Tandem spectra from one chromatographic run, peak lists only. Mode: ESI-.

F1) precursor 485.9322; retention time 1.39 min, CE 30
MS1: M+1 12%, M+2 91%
61.987  100%
109.137  47%
136.036  42%
140.967  46%
141.108  45%
331.357  49%
343.951  41%

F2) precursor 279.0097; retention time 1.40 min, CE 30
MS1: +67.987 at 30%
128.009  100%
232.924  11%
271.854  9%

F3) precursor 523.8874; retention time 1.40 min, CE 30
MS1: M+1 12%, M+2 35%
54.882  16%
57.348  15%
60.262  14%
61.987  40%
69.557  15%
87.564  15%
110.117  18%
122.386  17%
132.693  14%
204.573  14%
212.425  100%
212.443  18%
251.758  19%
262.592  16%
302.592  22%
302.609  26%

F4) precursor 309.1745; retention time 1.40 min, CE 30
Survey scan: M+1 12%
87.051  9%
106.012  11%
309.174  100%

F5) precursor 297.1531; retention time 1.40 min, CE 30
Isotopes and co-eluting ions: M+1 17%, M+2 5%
55.054  1%
74.054  2%
84.012  2%
103.854  2%
213.823  11%
213.836  2%
247.148  2%
265.985  2%
297.153  100%

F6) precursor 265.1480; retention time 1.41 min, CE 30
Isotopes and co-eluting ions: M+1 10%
64.923  7%
79.079  7%
85.033  8%
96.959  14%
98.859  7%
99.951  7%
121.894  7%
127.103  8%
134.890  8%
180.821  7%
213.209  10%
265.148  100%

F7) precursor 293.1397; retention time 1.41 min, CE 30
55.895  10%
67.022  9%
76.006  11%
96.959  16%
108.867  9%
112.984  12%
163.002  13%
214.899  46%
220.146  12%
221.155  50%
236.105  57%
274.881  15%
293.140  100%

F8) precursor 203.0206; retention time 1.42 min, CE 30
104.062  7%
160.892  17%
161.010  100%
199.903  7%

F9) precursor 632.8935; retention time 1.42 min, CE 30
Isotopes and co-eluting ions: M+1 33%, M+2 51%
65.079  11%
100.932  21%
115.920  49%
158.975  18%
187.027  12%
210.198  100%
210.211  81%
380.856  16%
505.618  13%
573.408  12%

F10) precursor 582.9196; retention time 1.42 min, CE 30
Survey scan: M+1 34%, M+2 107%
78.067  64%
93.993  67%
100.933  79%
112.889  81%
158.974  100%
272.330  85%
292.195  79%
481.314  80%

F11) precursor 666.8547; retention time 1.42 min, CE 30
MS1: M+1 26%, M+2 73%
100.933  76%
115.920  100%
119.846  20%
143.108  21%
158.975  78%
170.019  22%
252.116  20%
305.376  21%
317.086  22%
370.083  22%
396.789  24%
412.490  25%

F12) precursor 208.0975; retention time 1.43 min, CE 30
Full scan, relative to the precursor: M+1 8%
66.930  3%
93.925  2%
118.854  2%
142.072  2%
166.061  22%
208.097  100%

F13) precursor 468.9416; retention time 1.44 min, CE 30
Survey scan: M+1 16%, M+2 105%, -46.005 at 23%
146.923  86%
267.289  94%
308.930  100%
410.443  97%

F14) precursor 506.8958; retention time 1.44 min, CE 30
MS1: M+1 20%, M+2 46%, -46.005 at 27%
50.521  36%
53.540  38%
58.997  35%
65.833  41%
70.269  33%
103.644  37%
108.175  32%
116.976  34%
121.288  34%
135.323  35%
214.414  100%
214.426  67%
302.589  55%
302.605  48%
445.605  40%

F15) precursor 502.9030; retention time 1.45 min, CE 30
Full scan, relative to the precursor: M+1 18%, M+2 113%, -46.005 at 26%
61.905  71%
64.063  100%
70.985  82%
106.939  85%
165.152  73%
169.149  80%
177.065  83%
368.073  83%

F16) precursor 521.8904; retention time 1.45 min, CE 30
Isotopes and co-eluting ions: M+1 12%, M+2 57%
51.004  24%
57.979  23%
61.987  100%
89.075  26%
93.919  24%
102.899  24%
135.108  24%
172.884  26%
371.849  30%
492.405  27%
506.265  32%

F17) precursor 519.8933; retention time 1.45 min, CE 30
86.106  8%
147.191  10%
183.069  8%
209.217  11%
210.158  41%
210.170  100%
224.889  9%
336.348  9%

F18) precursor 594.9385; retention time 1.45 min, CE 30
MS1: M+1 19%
58.994  81%
62.014  69%
162.007  95%
331.026  91%
443.498  100%
527.327  90%
533.874  96%

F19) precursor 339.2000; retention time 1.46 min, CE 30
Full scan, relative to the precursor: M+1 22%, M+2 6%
66.959  3%
93.999  3%
210.128  5%
210.144  32%
210.155  26%
210.169  6%
211.970  6%
211.991  6%
242.932  3%
266.864  3%
320.367  4%
339.200  100%

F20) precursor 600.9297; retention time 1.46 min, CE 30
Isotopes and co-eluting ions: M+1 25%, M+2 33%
56.930  73%
59.066  65%
89.865  65%
109.924  61%
115.920  100%
162.016  80%
209.168  64%
381.283  68%
425.334  73%
471.922  64%
523.593  75%

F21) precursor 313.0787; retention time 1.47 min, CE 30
71.039  11%
79.968  12%
91.021  100%
152.113  13%

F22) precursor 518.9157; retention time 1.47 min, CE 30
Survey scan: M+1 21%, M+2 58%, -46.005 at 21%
74.888  77%
104.918  77%
162.031  100%
163.798  78%
353.138  70%
394.057  76%

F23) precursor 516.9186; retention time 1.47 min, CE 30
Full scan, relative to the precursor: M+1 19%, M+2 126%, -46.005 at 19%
165.073  20%
200.973  19%
207.078  19%
213.904  100%
324.721  20%
329.160  19%
351.313  20%
352.993  23%
387.921  22%
466.961  21%

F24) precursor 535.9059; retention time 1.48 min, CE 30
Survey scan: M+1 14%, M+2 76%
61.940  55%
61.987  100%
64.062  52%
75.088  51%
93.942  54%
162.025  55%
162.032  69%
216.057  62%
271.114  56%
327.337  62%

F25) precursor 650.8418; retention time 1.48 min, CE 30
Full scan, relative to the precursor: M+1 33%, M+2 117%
80.078  7%
89.019  7%
100.933  16%
115.920  28%
135.084  8%
158.975  16%
210.108  100%
287.264  8%
313.337  6%
463.192  6%
504.660  7%

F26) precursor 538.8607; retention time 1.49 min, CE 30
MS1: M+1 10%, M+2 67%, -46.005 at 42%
60.073  100%
73.101  82%
78.096  88%
89.012  86%
114.940  97%
128.963  89%
173.794  84%
399.655  86%
426.697  99%

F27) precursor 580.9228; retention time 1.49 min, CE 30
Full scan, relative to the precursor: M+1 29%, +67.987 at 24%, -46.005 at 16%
53.030  6%
82.926  6%
85.930  6%
91.019  6%
110.998  6%
111.029  8%
158.974  6%
171.799  6%
210.187  19%
210.198  100%
234.033  6%
445.518  7%
514.803  7%
543.839  8%

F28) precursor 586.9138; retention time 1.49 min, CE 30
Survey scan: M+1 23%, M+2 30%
60.986  18%
127.151  20%
181.012  20%
213.137  100%
251.829  21%
407.466  20%
448.829  23%
492.189  21%
512.090  24%
554.735  22%

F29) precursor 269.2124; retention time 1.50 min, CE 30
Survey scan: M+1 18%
67.987  15%
132.978  21%
150.099  14%
161.998  16%
269.212  100%

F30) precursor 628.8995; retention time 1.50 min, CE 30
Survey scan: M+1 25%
66.998  60%
88.105  54%
115.920  100%
251.905  57%
421.043  62%
433.452  58%
453.785  57%

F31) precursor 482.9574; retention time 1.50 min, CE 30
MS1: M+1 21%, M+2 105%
57.025  75%
92.987  67%
105.146  92%
109.855  76%
183.785  75%
385.445  100%
397.996  82%

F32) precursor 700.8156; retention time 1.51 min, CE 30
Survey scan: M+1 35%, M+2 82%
100.932  56%
104.946  56%
115.919  100%
123.058  48%
124.060  45%
127.906  46%
158.975  57%
263.182  45%
282.880  42%
470.234  47%
659.317  48%

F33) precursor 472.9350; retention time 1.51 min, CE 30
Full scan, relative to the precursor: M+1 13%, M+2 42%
66.080  81%
92.084  82%
130.140  98%
135.157  84%
318.208  77%
327.943  100%
409.679  85%

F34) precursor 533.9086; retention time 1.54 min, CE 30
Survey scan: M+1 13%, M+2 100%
56.007  43%
61.987  100%
89.006  44%
116.859  48%
132.149  45%
198.845  43%
212.097  49%
254.800  42%
262.850  42%
274.788  43%
513.135  46%

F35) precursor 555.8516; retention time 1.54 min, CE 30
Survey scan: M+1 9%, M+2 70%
61.987  100%
63.062  65%
105.108  70%
118.109  68%
172.878  64%
199.950  62%
216.128  65%
252.079  71%
270.200  88%
418.930  68%

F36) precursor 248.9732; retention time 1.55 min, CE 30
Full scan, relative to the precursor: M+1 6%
112.985  1%
213.575  2%
248.973  100%

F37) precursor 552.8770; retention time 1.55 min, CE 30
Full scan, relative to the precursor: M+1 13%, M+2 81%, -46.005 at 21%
53.033  87%
97.076  100%
151.170  92%
275.140  92%
360.797  84%
394.070  80%
437.826  93%
498.927  84%

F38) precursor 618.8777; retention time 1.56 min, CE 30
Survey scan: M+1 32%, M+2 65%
64.064  28%
86.068  32%
100.933  63%
115.920  100%
145.098  31%
158.975  65%
169.953  29%
260.165  28%

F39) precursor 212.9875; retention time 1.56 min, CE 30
68.995  8%
78.944  4%
106.026  5%
112.985  33%
118.923  16%
128.009  100%
129.093  4%
137.998  4%
146.859  4%
166.993  5%
168.989  36%
176.949  10%
180.859  6%
180.907  15%
188.915  5%

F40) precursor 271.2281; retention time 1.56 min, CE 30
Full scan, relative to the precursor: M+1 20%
73.980  8%
84.806  6%
108.202  7%
108.829  6%
120.449  7%
214.413  17%
214.425  15%
219.317  7%
271.228  100%

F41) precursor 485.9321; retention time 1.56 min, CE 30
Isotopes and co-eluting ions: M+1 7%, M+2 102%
61.987  100%
161.986  41%
168.025  39%
206.186  38%
407.090  50%
434.922  41%

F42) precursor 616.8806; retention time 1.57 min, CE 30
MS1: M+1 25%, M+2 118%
95.954  9%
100.932  12%
115.920  10%
127.885  9%
158.974  13%
210.081  13%
210.093  100%
210.109  52%
210.121  16%
210.132  12%
337.417  10%
338.849  12%
348.896  10%
468.175  10%
500.121  12%
537.934  11%

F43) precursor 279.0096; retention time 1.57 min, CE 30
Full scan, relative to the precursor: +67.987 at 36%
128.009  100%
197.961  9%
209.871  9%
212.941  16%
212.959  9%
232.925  12%

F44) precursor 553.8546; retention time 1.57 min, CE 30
50.008  19%
61.987  30%
67.023  18%
75.897  21%
78.961  16%
189.091  22%
211.109  19%
211.904  59%
211.916  100%
443.365  18%
524.172  20%
541.542  19%

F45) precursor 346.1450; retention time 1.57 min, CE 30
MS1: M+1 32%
89.919  10%
170.909  9%
174.104  10%
269.118  10%
273.186  8%
346.145  100%

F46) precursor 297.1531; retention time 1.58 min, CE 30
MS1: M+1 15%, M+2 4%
57.000  3%
58.937  3%
269.815  3%
297.153  100%

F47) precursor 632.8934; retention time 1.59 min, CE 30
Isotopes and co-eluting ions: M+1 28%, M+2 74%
50.056  22%
60.014  22%
87.099  27%
96.947  22%
100.932  40%
115.920  53%
204.183  25%
213.821  100%
278.348  23%
344.779  24%
379.820  22%
476.190  24%
491.979  25%

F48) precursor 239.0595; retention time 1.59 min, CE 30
88.961  9%
178.893  9%
194.906  14%
195.139  20%
223.029  100%

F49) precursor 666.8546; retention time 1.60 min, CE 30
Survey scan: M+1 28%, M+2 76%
70.882  7%
71.089  7%
83.997  6%
100.933  26%
115.920  27%
158.975  25%
189.113  8%
210.202  100%
244.188  7%
280.898  7%
290.825  7%
487.447  8%
534.444  8%
603.932  7%

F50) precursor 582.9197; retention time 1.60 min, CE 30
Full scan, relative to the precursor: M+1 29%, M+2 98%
63.001  45%
64.965  44%
100.119  43%
108.098  41%
115.920  100%
162.041  55%
283.248  44%
397.340  47%

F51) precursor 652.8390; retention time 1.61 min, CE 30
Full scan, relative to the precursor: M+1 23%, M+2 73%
70.945  24%
100.932  42%
101.117  24%
110.970  24%
115.920  100%
158.975  58%
284.955  26%
369.037  24%
408.959  23%
449.273  22%

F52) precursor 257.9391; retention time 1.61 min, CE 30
86.877  5%
128.009  8%
136.898  4%
257.939  100%

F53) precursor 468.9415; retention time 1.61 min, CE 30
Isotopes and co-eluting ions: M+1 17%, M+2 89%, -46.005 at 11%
118.912  60%
190.043  65%
210.765  100%
248.888  70%
286.354  59%
297.168  64%
306.315  67%

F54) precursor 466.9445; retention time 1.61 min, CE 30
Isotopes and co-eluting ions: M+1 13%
66.071  77%
76.017  78%
92.920  91%
125.946  93%
295.803  88%
383.805  100%
398.031  87%

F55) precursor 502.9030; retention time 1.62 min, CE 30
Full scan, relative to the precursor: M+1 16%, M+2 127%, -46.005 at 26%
58.227  24%
65.310  25%
93.390  26%
109.996  27%
141.464  24%
249.070  27%
249.088  25%
262.463  26%
302.605  100%

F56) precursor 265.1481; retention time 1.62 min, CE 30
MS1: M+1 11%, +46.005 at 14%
96.959  11%
134.943  9%
137.864  8%
175.034  9%
213.943  9%
215.131  9%
217.222  9%
251.914  10%
265.148  100%

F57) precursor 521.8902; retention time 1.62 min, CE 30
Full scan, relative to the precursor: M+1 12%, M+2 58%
61.987  100%
136.128  23%
138.934  24%
176.194  27%
268.308  26%
369.188  27%
427.259  27%

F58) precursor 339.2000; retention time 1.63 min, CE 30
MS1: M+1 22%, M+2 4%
70.987  3%
78.112  3%
97.904  3%
116.153  3%
211.991  21%
212.004  6%
212.016  4%
259.877  3%
339.200  100%

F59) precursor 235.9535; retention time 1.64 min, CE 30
61.987  74%
103.919  9%
116.910  7%
146.938  8%
185.975  7%
210.143  13%
210.154  100%
234.029  7%

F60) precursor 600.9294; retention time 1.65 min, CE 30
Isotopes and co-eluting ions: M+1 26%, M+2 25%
50.582  38%
52.301  31%
83.273  29%
84.257  26%
110.628  30%
117.163  32%
158.372  30%
181.608  33%
214.427  100%
235.337  30%
302.601  68%
372.416  30%
376.580  35%
494.064  32%

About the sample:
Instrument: Thermo Q Exactive HF-X Orbitrap
Study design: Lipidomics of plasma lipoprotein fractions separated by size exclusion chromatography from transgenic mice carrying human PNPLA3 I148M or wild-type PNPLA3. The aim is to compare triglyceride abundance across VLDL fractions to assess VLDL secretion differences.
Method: reversed phase C30, polarity switching
Run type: pooled QC
Run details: sample source: Plasma VLDL Fraction; sec fraction: QC Pool; material: Blood (plasma)
Dataset: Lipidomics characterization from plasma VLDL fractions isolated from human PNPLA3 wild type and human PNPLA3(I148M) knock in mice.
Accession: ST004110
